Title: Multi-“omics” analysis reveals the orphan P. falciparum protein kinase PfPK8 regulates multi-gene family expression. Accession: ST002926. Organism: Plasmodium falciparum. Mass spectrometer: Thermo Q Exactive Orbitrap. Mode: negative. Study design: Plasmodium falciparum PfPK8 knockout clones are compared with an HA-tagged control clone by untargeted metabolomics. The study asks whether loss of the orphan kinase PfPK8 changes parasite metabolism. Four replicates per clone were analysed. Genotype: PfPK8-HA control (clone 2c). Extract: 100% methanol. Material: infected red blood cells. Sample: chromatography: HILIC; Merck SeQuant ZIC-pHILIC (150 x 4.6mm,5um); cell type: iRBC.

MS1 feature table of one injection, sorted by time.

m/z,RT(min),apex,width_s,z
107.687,14.05,5.9e4,14,-
288.066,14.07,3.5e5,16,-
143.046,14.07,2.7e5,12,-
210.088,14.07,2.4e5,14,-
197.057,14.07,1.7e5,6,-
160.007,14.07,1.2e5,11,-
135.541,14.07,1.2e5,7,-
107.802,14.07,7.6e4,11,-
127.051,14.07,6.9e4,10,-
141.067,14.07,5.6e4,8,-
1123.230,14.08,2.5e5,12,2
367.990,14.08,2.2e5,11,-
260.088,14.08,5.5e4,16,-
254.079,14.10,4.7e5,10,-
228.099,14.10,2.8e5,13,-
153.532,14.10,2.0e5,10,-
661.951,14.10,1.8e5,9,-
177.034,14.10,1.5e5,13,-
145.062,14.10,1.3e5,6,-
179.047,14.10,1.0e5,11,-
171.078,14.10,8.1e4,13,-
1098.255,14.11,1.7e5,8,2
99.056,14.11,6.9e4,4,-
306.018,14.13,4.4e5,12,-
306.143,14.13,2.5e5,13,-
306.153,14.13,9.7e4,11,-
920.244,14.15,3.3e5,12,1
306.008,14.15,2.7e5,14,-
369.987,14.15,1.3e5,10,-
310.077,14.15,1.0e5,14,-
644.128,14.15,9.7e4,5,-
1252.301,14.15,9.5e4,10,2
87.056,14.15,7.8e4,13,-
459.258,14.16,3.2e5,16,-
129.541,14.16,1.1e5,10,-
363.098,14.16,1.0e5,11,-
1134.214,14.16,1.0e5,13,-
1227.327,14.16,8.9e4,8,-
193.123,14.16,7.9e4,9,-
152.521,14.16,5.7e4,10,-
